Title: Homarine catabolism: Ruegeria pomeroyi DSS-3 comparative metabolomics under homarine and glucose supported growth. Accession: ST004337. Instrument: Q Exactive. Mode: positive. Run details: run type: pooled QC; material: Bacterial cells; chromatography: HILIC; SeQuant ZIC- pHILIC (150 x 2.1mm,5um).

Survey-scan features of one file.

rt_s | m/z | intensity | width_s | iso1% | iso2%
249 | 131.1563 | 1.9e4 | 6 | - | -
250 | 180.1211 | 1.1e5 | 9 | - | -
250 | 132.0445 | 3.2e4 | 8 | - | -
250 | 150.0883 | 2.3e4 | 11 | - | -
250 | 163.1168 | 2.0e4 | 11 | - | -
250 | 284.2948 | 1.9e4 | 196 | - | -
251 | 276.1078 | 9.7e4 | 34 | - | -
251 | 132.0778 | 4.4e4 | 9 | - | -
251 | 163.0945 | 3.6e4 | 9 | - | -
251 | 182.1343 | 3.2e4 | 9 | - | -
251 | 424.3632 | 2.1e4 | 81 | - | -
252 | 365.3164 | 1.8e4 | 12 | - | -
253 | 186.1854 | 2.8e4 | 29 | - | -
253 | 160.1333 | 2.0e4 | 39 | - | -
253 | 350.3265 | 1.9e4 | 134 | - | -
254 | 218.0727 | 2.2e4 | 38 | - | -
254 | 538.1633 | 2.0e4 | 49 | - | -
255 | 188.1283 | 1.9e4 | 48 | - | -
258 | 133.0634 | 2.5e4 | 10 | - | -
258 | 199.1806 | 1.7e4 | 24 | - | -
258 | 681.4835 | 1.7e4 | 50 | - | -
260 | 89.0715 | 7.6e4 | 4 | - | -
260 | 117.0662 | 7.6e4 | 4 | - | -
260 | 128.0820 | 5.3e4 | 4 | - | -
260 | 87.0923 | 4.4e4 | 4 | - | -
260 | 137.0822 | 4.3e4 | 8 | - | -
260 | 115.0869 | 3.9e4 | 4 | - | -
260 | 170.0925 | 3.5e4 | 5 | - | -
260 | 169.1085 | 3.4e4 | 8 | - | -
260 | 131.0817 | 3.4e4 | 4 | - | -
260 | 156.0769 | 3.2e4 | 6 | - | -
260 | 142.0975 | 3.0e4 | 6 | - | -
260 | 103.0507 | 2.5e4 | 6 | - | -
260 | 127.0504 | 1.8e4 | 15 | - | -
261 | 114.5587 | 1.7e4 | 10 | - | -
262 | 610.1839 | 2.0e4 | 147 | - | -
266 | 60.0582 | 7.6e4 | 17 | - | -
266 | 360.3237 | 1.9e4 | 67 | - | -
267 | 340.2678 | 1.7e4 | 13 | - | -
270 | 405.1351 | 7.9e4 | 43 | - | -
273 | 89.0796 | 2.6e4 | 14 | - | -
274 | 377.1455 | 2.5e4 | 30 | - | -
274 | 115.0869 | 4.2e4 | 17 | - | -
275 | 140.9591 | 1.8e4 | 31 | - | -
275 | 129.1025 | 1.8e4 | 38 | - | -
275 | 250.1782 | 1.6e4 | 35 | - | -
277 | 111.0808 | 1.8e4 | 63 | - | -
277 | 175.1482 | 1.7e4 | 40 | - | -
279 | 106.0530 | 5.4e4 | 112 | - | -
279 | 117.1026 | 2.5e4 | 14 | - | -
279 | 148.0952 | 2.1e4 | 21 | - | -
279 | 202.2166 | 1.9e4 | 22 | - | -
279 | 240.1706 | 1.7e4 | 14 | - | -
280 | 218.9365 | 2.6e4 | 61 | - | -
282 | 146.0812 | 2.4e4 | 54 | - | -
282 | 286.2378 | 1.7e4 | 19 | - | -
282 | 209.1538 | 1.7e4 | 17 | - | -
283 | 382.1497 | 2.0e4 | 29 | - | -
283 | 160.0969 | 1.8e4 | 45 | - | -
284 | 317.1919 | 1.9e4 | 32 | - | -
285 | 212.0328 | 1.7e4 | 17 | - | -
286 | 211.1078 | 1.7e4 | 63 | - | -
287 | 212.0781 | 4.5e4 | 20 | - | -
288 | 193.1588 | 2.4e4 | 10 | - | -
290 | 170.0597 | 4.0e4 | 19 | - | -
290 | 479.1919 | 3.4e4 | 30 | - | -
290 | 360.1802 | 2.0e4 | 40 | - | -
290 | 318.3002 | 2.0e4 | 26 | - | -
291 | 242.2478 | 1.6e4 | 23 | - | -
292 | 245.0880 | 2.2e4 | 23 | - | -
292 | 371.3266 | 2.2e4 | 28 | - | -
292 | 330.2638 | 2.1e4 | 8 | - | -
292 | 179.1260 | 1.7e4 | 15 | - | -
292 | 89.0603 | 1.7e4 | 153 | - | -
293 | 105.0449 | 6.2e4 | 103 | - | -
294 | 228.1230 | 1.7e4 | 27 | - | -
295 | 269.1009 | 1.2e5 | 27 | - | -
295 | 257.1131 | 3.7e4 | 22 | - | -
295 | 145.1417 | 2.8e4 | 17 | - | -
296 | 250.9879 | 5.7e4 | 352 | - | -
296 | 164.1364 | 2.5e4 | 74 | - | -
296 | 108.9642 | 2.3e4 | 18 | - | -
296 | 272.2583 | 2.1e4 | 57 | - | -
296 | 180.1091 | 1.8e4 | 13 | - | -
296 | 220.1697 | 1.8e4 | 48 | - | -
297 | 273.0891 | 1.2e5 | 26 | 18 | -
297 | 186.2217 | 3.1e4 | 55 | - | -
297 | 277.9218 | 2.4e4 | 17 | - | -
297 | 144.1020 | 1.8e4 | 92 | - | -
298 | 152.0706 | 6.9e4 | 24 | - | -
298 | 134.1177 | 3.6e4 | 30 | - | -
298 | 119.0355 | 2.2e4 | 22 | - | -
298 | 372.0776 | 2.1e4 | 22 | - | -
299 | 270.1094 | 9.8e4 | 25 | - | -
299 | 282.1909 | 2.1e4 | 30 | - | -
299 | 257.1497 | 1.8e4 | 69 | - | -
300 | 192.9445 | 3.4e4 | 19 | - | -
300 | 165.0675 | 1.9e4 | 49 | - | -
301 | 107.9672 | 1.5e5 | 24 | - | -
301 | 135.0965 | 4.3e4 | 8 | - | -
